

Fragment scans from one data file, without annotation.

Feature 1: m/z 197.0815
197.0815=100
